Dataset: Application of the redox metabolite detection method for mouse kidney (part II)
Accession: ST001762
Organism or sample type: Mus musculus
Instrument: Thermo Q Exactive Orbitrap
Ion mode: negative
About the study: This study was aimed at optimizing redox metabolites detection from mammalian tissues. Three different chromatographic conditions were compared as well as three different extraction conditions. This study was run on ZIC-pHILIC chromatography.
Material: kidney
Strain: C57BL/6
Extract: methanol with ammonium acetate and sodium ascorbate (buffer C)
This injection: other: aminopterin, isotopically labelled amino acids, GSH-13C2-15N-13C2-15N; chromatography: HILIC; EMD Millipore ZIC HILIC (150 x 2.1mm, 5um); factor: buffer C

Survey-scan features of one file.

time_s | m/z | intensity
556 | 201.021 | 4.0e5
556 | 251.025 | 1.4e5
558 | 254.034 | 2.6e5
558 | 542.059 | 2.1e5
558 | 256.236 | 1.5e5
558 | 305.052 | 1.4e5
558 | 425.055 | 1.1e5
558 | 646.050 | 1.1e5
558 | 386.087 | 1.0e5
559 | 437.020 | 1.4e5
559 | 124.012 | 5.3e5
559 | 73.569 | 4.0e5
559 | 164.000 | 2.8e5
559 | 227.202 | 2.2e5
559 | 376.042 | 1.8e5
559 | 273.000 | 1.8e5
559 | 278.002 | 1.7e5
559 | 684.088 | 1.3e5
559 | 321.014 | 1.2e5
559 | 292.013 | 1.2e5
559 | 626.063 | 8.8e4
559 | 343.076 | 7.8e4
560 | 371.083 | 4.8e5
560 | 188.056 | 3.8e5
560 | 73.568 | 3.0e5
560 | 167.044 | 2.6e5
560 | 96.977 | 2.4e5
560 | 134.047 | 2.0e5
560 | 558.066 | 1.7e5
560 | 144.111 | 1.5e5
560 | 374.070 | 1.5e5
560 | 346.560 | 1.4e5
560 | 297.047 | 1.4e5
560 | 239.060 | 1.3e5
560 | 665.071 | 1.2e5
560 | 265.083 | 1.1e5
560 | 378.073 | 1.1e5
560 | 425.087 | 1.0e5
560 | 322.078 | 9.9e4
560 | 241.144 | 9.3e4
